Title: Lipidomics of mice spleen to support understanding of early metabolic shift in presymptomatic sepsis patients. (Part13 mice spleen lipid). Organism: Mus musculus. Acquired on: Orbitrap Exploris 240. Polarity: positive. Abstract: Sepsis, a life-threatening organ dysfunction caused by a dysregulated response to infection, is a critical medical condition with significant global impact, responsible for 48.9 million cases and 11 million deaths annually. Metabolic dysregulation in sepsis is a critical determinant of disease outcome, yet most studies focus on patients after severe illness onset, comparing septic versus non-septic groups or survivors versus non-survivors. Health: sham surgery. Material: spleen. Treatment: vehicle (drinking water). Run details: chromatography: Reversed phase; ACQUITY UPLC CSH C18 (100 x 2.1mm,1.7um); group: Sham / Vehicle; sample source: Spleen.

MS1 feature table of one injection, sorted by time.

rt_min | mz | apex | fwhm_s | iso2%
0.54 | 241.215 | 2.4e6 | 2 | -
0.55 | 362.759 | 2.5e6 | 2 | -
0.55 | 521.335 | 2.0e6 | 2 | -
0.55 | 441.332 | 1.3e6 | 3 | -
0.55 | 256.851 | 1.2e6 | 2 | -
0.55 | 469.364 | 9.2e5 | 3 | -
0.55 | 265.196 | 8.1e5 | 3 | -
0.55 | 315.204 | 7.9e5 | 3 | -
0.55 | 235.185 | 7.9e5 | 3 | -
0.55 | 467.302 | 7.6e5 | 3 | -
0.55 | 406.785 | 7.4e5 | 3 | -
0.55 | 533.341 | 4.8e5 | 3 | -
0.55 | 241.204 | 3.0e5 | 2 | -
0.56 | 768.537 | 2.0e6 | 3 | -
0.56 | 204.123 | 1.5e6 | 3 | -
0.56 | 652.412 | 1.4e6 | 3 | -
0.56 | 307.044 | 1.0e6 | 3 | -
0.56 | 629.401 | 9.8e5 | 3 | -
0.56 | 696.438 | 8.9e5 | 3 | -
0.56 | 445.288 | 6.9e5 | 3 | -
0.56 | 740.465 | 5.5e5 | 3 | -
0.56 | 489.314 | 5.4e5 | 3 | -
0.56 | 401.262 | 4.6e5 | 3 | -
0.56 | 258.170 | 2.4e5 | 3 | -
0.57 | 564.359 | 2.5e6 | 3 | -
0.57 | 585.375 | 2.2e6 | 3 | -
0.57 | 608.385 | 1.8e6 | 3 | -
0.57 | 246.206 | 1.2e6 | 3 | -
0.57 | 456.793 | 6.8e5 | 3 | -
0.58 | 351.243 | 2.2e6 | 4 | -
0.58 | 217.106 | 1.7e6 | 6 | -
0.59 | 460.254 | 2.4e6 | 2 | -
0.61 | 414.337 | 1.8e6 | 4 | -
0.61 | 227.450 | 1.7e6 | 4 | -
0.63 | 236.024 | 1.4e6 | 3 | -
0.63 | 471.306 | 1.3e6 | 3 | -
0.64 | 384.296 | 1.9e6 | 5 | -
0.64 | 442.337 | 1.5e6 | 5 | -
0.66 | 375.210 | 2.0e6 | 5 | -
0.66 | 668.452 | 1.6e6 | 6 | -
0.67 | 367.269 | 2.5e6 | 5 | -
0.67 | 357.215 | 2.2e6 | 5 | -
0.67 | 725.467 | 2.0e6 | 3 | -
0.67 | 220.178 | 9.0e5 | 3 | -
0.67 | 725.970 | 7.7e5 | 3 | -
0.67 | 207.159 | 7.2e5 | 3 | -
0.68 | 226.180 | 7.9e5 | 5 | -
0.69 | 399.070 | 1.4e6 | 3 | -
0.69 | 445.636 | 1.4e6 | 6 | -
0.70 | 228.196 | 1.8e6 | 6 | -
0.70 | 498.804 | 1.8e6 | 10 | -
0.70 | 439.101 | 1.7e6 | 3 | -
0.70 | 483.646 | 1.1e6 | 10 | -
0.70 | 250.178 | 1.0e6 | 3 | -
0.71 | 308.028 | 1.9e6 | 5 | -
0.71 | 263.085 | 9.9e5 | 3 | -
0.72 | 477.380 | 1.3e6 | 4 | -
0.72 | 202.123 | 1.1e6 | 5 | -
0.73 | 587.312 | 1.8e6 | 3 | -
0.73 | 547.280 | 1.3e6 | 4 | -
0.73 | 627.385 | 1.3e6 | 7 | -
0.74 | 277.107 | 2.0e6 | 3 | -
0.74 | 279.123 | 1.9e6 | 3 | -
0.74 | 227.449 | 1.7e6 | 3 | -
0.74 | 483.248 | 1.6e6 | 3 | -
0.74 | 297.133 | 1.3e6 | 5 | -
0.74 | 441.208 | 1.2e6 | 5 | -
0.75 | 473.264 | 2.5e6 | 5 | -
0.75 | 680.292 | 1.7e6 | 3 | -
0.75 | 325.027 | 1.4e6 | 5 | -
0.75 | 341.089 | 1.3e6 | 3 | -
0.76 | 223.064 | 2.6e6 | 5 | -
0.76 | 514.297 | 1.7e6 | 6 | -
0.76 | 472.290 | 1.4e6 | 3 | -
0.76 | 516.296 | 1.3e6 | 4 | -
0.76 | 735.357 | 1.2e6 | 3 | -
0.76 | 289.191 | 6.2e5 | 5 | -
0.77 | 208.072 | 2.1e6 | 3 | -
0.77 | 996.601 | 1.3e6 | 8 | -
0.77 | 312.041 | 1.1e6 | 2 | -
0.79 | 367.104 | 1.4e6 | 4 | -
0.79 | 540.363 | 8.5e5 | 6 | -
0.79 | 530.311 | 8.1e5 | 3 | -
0.79 | 458.289 | 7.5e5 | 4 | -
0.79 | 228.269 | 5.1e5 | 3 | -
0.80 | 295.101 | 1.6e6 | 4 | -
0.80 | 357.023 | 9.1e5 | 3 | -
0.80 | 219.712 | 6.2e5 | 5 | -
0.80 | 429.227 | 5.5e5 | 3 | -
0.81 | 281.111 | 2.1e6 | 7 | -
0.81 | 499.304 | 7.5e5 | 5 | -
0.81 | 398.049 | 5.6e5 | 3 | -
0.81 | 272.258 | 5.1e5 | 3 | -
0.81 | 500.302 | 4.7e5 | 3 | -
0.81 | 217.080 | 2.9e5 | 2 | -
0.81 | 283.175 | 2.1e5 | 25 | -
0.82 | 390.219 | 2.0e6 | 3 | -
0.82 | 355.070 | 1.1e6 | 5 | -
0.82 | 810.042 | 3.8e5 | 5 | -
0.82 | 317.130 | 3.6e5 | 3 | -
0.82 | 540.697 | 3.0e5 | 7 | -
0.83 | 335.133 | 8.9e5 | 5 | -
0.83 | 381.120 | 4.1e5 | 3 | -
0.83 | 214.253 | 4.1e5 | 3 | -
0.83 | 279.102 | 3.4e5 | 2 | -
0.83 | 301.285 | 2.9e5 | 3 | -
0.83 | 433.782 | 2.8e5 | 4 | -
0.83 | 289.293 | 2.4e5 | 5 | -
0.84 | 472.307 | 7.7e5 | 3 | -
0.84 | 399.217 | 3.5e5 | 5 | -
0.84 | 300.144 | 3.1e5 | 37 | -
0.84 | 471.340 | 2.9e5 | 4 | -
0.84 | 543.340 | 2.2e5 | 4 | -
0.85 | 253.180 | 3.8e5 | 5 | -
0.85 | 449.327 | 3.0e5 | 4 | -
0.85 | 329.154 | 2.6e5 | 3 | -
0.86 | 288.290 | 1.3e6 | 6 | -
0.86 | 307.032 | 8.6e5 | 3 | 42
0.86 | 533.285 | 6.2e5 | 5 | -
0.86 | 460.197 | 6.1e5 | 4 | -
0.86 | 283.126 | 5.5e5 | 5 | -
0.86 | 452.322 | 5.3e5 | 3 | 29
0.86 | 836.594 | 4.5e5 | 5 | -
0.86 | 427.314 | 3.3e5 | 5 | -
0.86 | 437.374 | 2.3e5 | 3 | -
0.86 | 434.032 | 2.2e5 | 7 | -
0.86 | 551.136 | 2.2e5 | 2 | -
0.86 | 348.059 | 2.2e5 | 3 | -
0.87 | 567.364 | 1.3e6 | 4 | -
0.87 | 414.228 | 8.1e5 | 3 | -
0.87 | 339.153 | 8.0e5 | 6 | -
0.87 | 792.568 | 7.7e5 | 5 | 14
0.87 | 304.300 | 5.3e5 | 5 | -
0.87 | 477.223 | 4.6e5 | 4 | -
0.87 | 263.201 | 3.6e5 | 3 | -
0.87 | 442.258 | 3.4e5 | 3 | -
0.87 | 505.254 | 2.6e5 | 4 | -
0.87 | 371.198 | 2.6e5 | 3 | -
0.88 | 297.082 | 1.4e6 | 4 | -
0.88 | 748.542 | 1.3e6 | 5 | 11
0.88 | 516.332 | 8.0e5 | 4 | -
0.88 | 225.043 | 6.9e5 | 4 | -
0.88 | 337.075 | 5.0e5 | 4 | -
0.88 | 224.062 | 5.0e5 | 4 | -
0.88 | 867.057 | 4.8e5 | 9 | -
0.88 | 530.348 | 4.2e5 | 4 | -
0.88 | 225.060 | 3.8e5 | 4 | -
0.88 | 298.082 | 2.8e5 | 3 | -
0.88 | 331.217 | 2.8e5 | 4 | -
0.88 | 353.049 | 2.8e5 | 3 | -
0.88 | 227.022 | 2.2e5 | 3 | -
0.89 | 704.516 | 1.6e6 | 5 | 12
0.89 | 640.393 | 1.0e6 | 11 | -
0.89 | 478.236 | 9.3e5 | 3 | 34
0.89 | 450.204 | 7.6e5 | 3 | 29
0.89 | 578.040 | 7.3e5 | 10 | -
0.89 | 542.324 | 3.2e5 | 5 | -
0.89 | 378.089 | 2.9e5 | 3 | -
0.89 | 492.251 | 2.8e5 | 3 | -
0.89 | 251.128 | 2.6e5 | 3 | -
0.89 | 430.259 | 2.3e5 | 5 | -
0.89 | 428.280 | 2.3e5 | 3 | -
0.89 | 804.491 | 2.2e5 | 9 | -
0.90 | 660.489 | 2.2e6 | 5 | 10
0.90 | 265.079 | 7.1e5 | 4 | -
0.92 | 616.463 | 2.4e6 | 5 | 9
0.92 | 381.253 | 2.4e5 | 4 | -
0.93 | 350.173 | 6.9e5 | 3 | -
0.93 | 478.348 | 5.0e5 | 4 | -
0.93 | 440.337 | 3.8e5 | 4 | -
0.93 | 500.361 | 3.0e5 | 4 | -
0.93 | 352.170 | 2.2e5 | 3 | -
0.94 | 310.235 | 7.2e5 | 3 | -
0.94 | 384.192 | 4.6e5 | 3 | -
0.94 | 456.335 | 4.6e5 | 4 | -
0.94 | 894.636 | 3.3e5 | 5 | -
0.95 | 850.609 | 5.3e5 | 5 | 18
0.95 | 468.389 | 3.8e5 | 6 | -
0.95 | 518.324 | 2.4e5 | 5 | -
0.96 | 328.357 | 8.3e5 | 3 | -
0.96 | 434.322 | 5.3e5 | 4 | -
0.96 | 514.358 | 2.7e5 | 4 | -
0.97 | 440.358 | 2.6e6 | 5 | 4
0.97 | 806.584 | 9.5e5 | 5 | 15
0.97 | 302.305 | 7.9e5 | 3 | -
0.97 | 922.630 | 3.7e5 | 4 | -
0.97 | 492.345 | 3.4e5 | 5 | -
0.97 | 412.309 | 3.0e5 | 6 | -
0.98 | 762.557 | 1.5e6 | 5 | 9
0.98 | 565.036 | 4.4e5 | 5 | 54
0.98 | 470.332 | 4.3e5 | 4 | -
0.98 | 244.227 | 4.2e5 | 3 | -
0.98 | 457.252 | 3.7e5 | 3 | -
0.98 | 426.277 | 3.1e5 | 6 | -
0.99 | 718.531 | 2.0e6 | 5 | 11
0.99 | 396.332 | 1.7e6 | 8 | -
0.99 | 503.114 | 1.3e6 | 5 | 14
0.99 | 372.311 | 9.2e5 | 4 | -
0.99 | 878.604 | 5.8e5 | 4 | 15
0.99 | 379.305 | 5.8e5 | 8 | -
